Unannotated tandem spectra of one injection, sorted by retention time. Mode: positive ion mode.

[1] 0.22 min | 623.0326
Top: m/z 540.008,623.033
High: m/z 393.970,455.993,475.994,477.985,558.021
Mid: m/z 243.944,246.925,248.977,267.946,269.933,274.932,331.953,333.953,351.953,353.951,354.943,395.959,413.978,415.971

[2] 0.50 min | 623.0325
Top: m/z 540.005,623.036
High: m/z 477.991,558.014
Mid: m/z 125.996,287.944,311.941,391.971,393.973,413.978,415.973,455.986,475.992,541.009
Low: m/z 186.962,309.950,331.956,351.956,353.951,373.968,395.962

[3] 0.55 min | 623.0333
Top: m/z 540.006,623.031
High: m/z 455.984,475.995,477.993,558.017
Mid: m/z 204.975,245.936,289.939,292.925,329.954,331.954,351.957,353.955,393.970,395.968,413.982,415.974,478.990,541.008,559.032
Low: m/z 125.988,225.954,291.922,309.943,334.937,495.997

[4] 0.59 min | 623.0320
Top: m/z 540.007,623.031
High: m/z 477.990
Mid: m/z 269.934,331.947,373.967,393.966,413.971,415.976,455.985,475.987,541.003,558.016,559.016
Low: m/z 291.934,316.940,333.943,353.963,391.979,411.974,433.978

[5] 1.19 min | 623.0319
Top: m/z 540.005,623.033
High: m/z 477.987
Mid: m/z 289.941,290.926,311.946,331.951,333.949,351.960,393.968,413.973,415.965,455.986,457.984,475.993,478.976,558.019,559.021
Low: m/z 250.913,274.928

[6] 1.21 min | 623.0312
Top: m/z 540.008,623.029
High: m/z 475.997,477.989,558.013
Mid: m/z 289.941,292.929,331.952,333.950,351.958,393.970,413.975,415.969,455.988,457.989,541.011
Low: m/z 125.992,274.926,287.943,329.948,395.972,476.992,495.996,559.026,602.008

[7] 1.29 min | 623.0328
Top: m/z 540.004,623.031
High: m/z 477.988,558.018
Mid: m/z 289.942,311.947,353.959,393.970,413.972,415.971,455.989,457.985,475.992,541.008,559.021
Low: m/z 125.991,269.994,291.936,331.953,351.963,542.009,602.020

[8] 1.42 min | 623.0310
Top: m/z 540.006,623.032
High: m/z 477.987,558.015
Mid: m/z 289.940,291.941,331.959,351.960,373.961,393.974,413.974,415.968,455.990,475.992,541.010,559.011
Low: m/z 191.964,268.984,287.946,311.946,411.988,457.980

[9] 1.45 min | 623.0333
Top: m/z 540.006,623.033
High: m/z 477.990
Mid: m/z 269.931,274.931,331.953,371.965,393.970,413.978,415.971,455.983,457.979,475.995,541.009,558.018
Low: m/z 125.987,179.074,248.975,289.939,329.951,352.938,353.960,416.956,456.986,478.997,559.030,602.022

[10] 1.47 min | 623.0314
Top: m/z 540.005,623.033
High: m/z 558.013
Mid: m/z 289.943,290.927,292.917,331.951,393.969,413.980,415.979,455.989,457.982,475.990,477.987,541.005
Low: m/z 269.935,291.933,353.957,373.961,395.977,478.974,559.014

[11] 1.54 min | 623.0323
Top: m/z 540.007,623.031
High: m/z 477.991,558.016
Mid: m/z 269.935,289.944,331.957,351.960,353.947,373.961,393.971,413.977,415.976,455.981,475.995,541.003,602.031
Low: m/z 290.928,291.935,354.935,478.977,493.995,559.025

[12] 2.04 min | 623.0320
Top: m/z 540.006,623.034
High: m/z 477.989,558.015
Mid: m/z 289.948,331.952,349.963,351.959,393.972,413.975,415.971,455.985,475.994,541.013
Low: m/z 125.992,274.928,333.945,457.973,494.012,559.007,602.009

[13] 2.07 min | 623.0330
Top: m/z 540.006,623.031
High: m/z 413.974,477.993,558.013
Mid: m/z 125.991,290.925,331.957,351.957,393.972,415.968,455.986,457.980,475.997,541.006,559.024
Low: m/z 248.981,354.950,371.966,373.965,478.990

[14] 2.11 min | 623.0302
Top: m/z 540.007,623.032
High: m/z 413.975,477.986,558.013
Mid: m/z 107.964,125.990,191.951,204.975,269.935,309.944,331.949,333.948,351.957,354.939,393.970,415.972,455.993,457.985,475.987,541.001
Low: m/z 270.983,290.927,329.964,373.961,395.969,495.996

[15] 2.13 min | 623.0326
Top: m/z 540.005,623.034
High: m/z 477.991
Mid: m/z 289.938,331.951,393.969,395.960,413.977,415.966,455.984,475.990,541.001,558.014
Low: m/z 125.991,244.936,270.960,290.933,291.941,311.950,333.944,351.960,353.954,373.971,478.977

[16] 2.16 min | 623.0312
Top: m/z 540.005,623.034
High: m/z 477.992
Mid: m/z 245.929,289.936,311.947,331.955,351.958,353.955,393.974,395.967,413.979,415.972,455.981,457.985,475.998,541.013,558.016
Low: m/z 290.932,291.926,309.954,494.005

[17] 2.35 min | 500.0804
Top: m/z 482.072
High: m/z 450.046,483.076
Mid: m/z 299.017,378.063,406.050,422.049,438.084,439.088,451.049,484.077,500.076
Low: m/z 359.036,377.049,468.053

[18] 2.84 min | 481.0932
Top: m/z 311.114,481.093
High: m/z 310.107
Mid: m/z 253.142,312.116,381.137
Low: m/z 205.068,209.079,221.128,223.090,251.123,267.122,279.118,293.143,295.110,313.120,353.156,382.141

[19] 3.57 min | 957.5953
Top: m/z 461.290,479.298
High: m/z 480.304
Mid: m/z 197.073,243.132,265.165,267.118,280.023,283.169,301.173,313.218,403.250,407.263,425.267,443.282,462.291,463.305,481.312,502.270,507.227,547.277
Low: m/z 469.194

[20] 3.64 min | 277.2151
Top: m/z 217.048
High: m/z 163.037,203.069,213.090,231.100,241.085,259.096
Mid: m/z 135.043,161.059,171.079,175.074,185.094,189.053,190.058,195.079,198.067,199.073,214.093,215.069,216.076,217.085,218.052,223.073,226.060,242.090,244.072
Low: m/z 157.099,161.095,167.085,170.072,177.055,179.084,187.073,196.083,224.081,260.098

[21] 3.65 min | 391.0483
Top: m/z 285.021,301.016
Mid: m/z 255.065,285.994,286.023,302.021,303.022
Low: m/z 287.017

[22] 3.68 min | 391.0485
Top: m/z 177.088,285.021,301.016
High: m/z 207.098
Mid: m/z 178.087,283.151,285.995,286.023,287.019,302.020

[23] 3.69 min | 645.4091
Top: m/z 645.408
Mid: m/z 136.074,137.055,181.085,197.074,209.078,221.113,249.168,267.116,281.137,283.118,303.144,327.142,329.149,333.170,529.313,617.419,643.335
Low: m/z 86.092,99.040,112.087,123.040,149.098,193.047,237.108,285.133,289.172,313.164,325.159,327.182,367.169,371.207,402.206,416.231,546.330,628.393

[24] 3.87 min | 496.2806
Top: m/z 419.231
High: m/z 420.236,479.255,496.281
Mid: m/z 121.099,123.040,149.094,176.141,209.079,251.125,436.257,480.256,481.261
Low: m/z 109.099,307.151,461.250

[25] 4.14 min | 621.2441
Top: m/z 407.242,477.989,540.003
High: m/z 123.041,203.053,455.990,558.016
Mid: m/z 97.062,99.043,113.060,139.112,153.088,165.053,169.088,177.088,181.081,193.082,193.129,195.098,210.079,211.096,223.089,251.127,309.134,319.185,323.150,331.954,337.162,351.961,393.974,408.239,411.997,439.193,475.989,487.306,541.005

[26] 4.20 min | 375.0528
Top: m/z 285.020
Mid: m/z 232.034,259.056,260.031,275.054,286.026,287.024,303.048,305.063,373.135
Low: m/z 123.078,327.125

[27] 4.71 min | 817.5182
Top: m/z 100.111,256.165,817.521
High: m/z 383.264,435.258,562.357,690.419
Mid: m/z 156.099,227.173,257.167,407.267,436.264,563.319,563.363,691.425
Low: m/z 123.041,128.107,137.054,185.124,308.196,336.192,384.274,433.274,789.524

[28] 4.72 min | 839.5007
Top: m/z 839.501
Low: m/z 97.064,123.040,123.079,139.075,142.090,153.094,178.095,181.081,193.084,195.098,209.114,223.089,237.112,255.137,269.135,277.141,285.163,295.113,295.152,307.143,311.165,353.153,357.142,367.175,369.191,381.188,385.185,407.212,421.206,423.206,428.243,515.268,516.268,521.258,580.341

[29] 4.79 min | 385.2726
Top: m/z 367.262,385.274
High: m/z 223.147,225.162,239.178,293.225,352.239
Mid: m/z 95.084,107.083,119.085,121.101,123.041,123.079,133.100,147.115,157.101,159.116,161.133,169.100,171.117,173.132,183.115,185.131,187.147,197.131,199.146,213.160,224.155,227.179,237.161,240.182,279.208,294.230,297.185,311.232,368.264

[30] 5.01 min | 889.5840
Top: m/z 285.185,287.199,409.310
High: m/z 123.115,286.186,339.232,353.245,410.314,427.283,445.296
Mid: m/z 99.043,113.094,123.043,123.079,169.085,179.067,191.103,193.081,195.096,207.097,209.071,245.154,253.102,255.116,267.120,269.136,309.130,313.214,315.228,340.236,369.240,369.274,409.259,428.290,446.298,447.309

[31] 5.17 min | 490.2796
Top: m/z 119.083,123.041,133.098,147.113,161.129,163.111,209.075,217.158,241.195,329.211
High: m/z 99.041,101.058,109.100,111.080,123.081,139.072,145.100,149.128,153.091,171.110,173.132,181.083,185.131,189.160,190.169,192.083,202.075,211.092,218.159,255.120,259.207,273.218,275.202,283.109,431.272,488.308

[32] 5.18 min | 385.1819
Top: m/z 150.053
High: m/z 106.063
Mid: m/z 132.043,151.057,255.117,324.324
Low: m/z 107.082,121.059,206.116

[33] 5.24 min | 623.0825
Top: m/z 285.020
Mid: m/z 193.083,286.023,311.033,312.044,313.048,477.985,540.006,558.021
Low: m/z 123.079,197.076,475.989

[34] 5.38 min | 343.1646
Top: m/z 106.063,150.053
Mid: m/z 107.068,132.043,151.057

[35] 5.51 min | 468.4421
Top: m/z 311.295,368.352,468.442
High: m/z 369.355
Mid: m/z 102.090,312.297,328.320

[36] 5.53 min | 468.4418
Top: m/z 311.294,368.352,468.443
High: m/z 369.357
Mid: m/z 102.090,312.297,328.321
Low: m/z 133.084,329.324,370.360

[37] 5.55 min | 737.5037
Top: m/z 737.504
Mid: m/z 97.063,123.041,137.056,151.073,165.088,179.066,195.098,197.079,201.164,211.097,217.198,223.096,251.092,277.135,277.177,279.121,281.137,341.265,367.173,442.255,460.270,483.258
Low: m/z 109.101,121.060,133.098,138.064,139.073,207.131,250.033,251.130,265.105,323.150,461.276,465.250,467.268

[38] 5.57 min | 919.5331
Top: m/z 442.259,460.270
High: m/z 443.262,461.273
Mid: m/z 201.163,202.071,203.178,217.194,228.050,242.100,246.060,258.096
Low: m/z 228.085,241.194,462.277

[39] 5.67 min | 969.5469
Top: m/z 496.267
High: m/z 250.032,497.270
Mid: m/z 268.042,478.257
Low: m/z 498.272

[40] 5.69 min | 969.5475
Top: m/z 496.268
High: m/z 250.031,497.271
Mid: m/z 268.042,478.257,498.273

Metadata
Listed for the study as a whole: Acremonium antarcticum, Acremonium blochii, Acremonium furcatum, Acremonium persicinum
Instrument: impact HD
Preparation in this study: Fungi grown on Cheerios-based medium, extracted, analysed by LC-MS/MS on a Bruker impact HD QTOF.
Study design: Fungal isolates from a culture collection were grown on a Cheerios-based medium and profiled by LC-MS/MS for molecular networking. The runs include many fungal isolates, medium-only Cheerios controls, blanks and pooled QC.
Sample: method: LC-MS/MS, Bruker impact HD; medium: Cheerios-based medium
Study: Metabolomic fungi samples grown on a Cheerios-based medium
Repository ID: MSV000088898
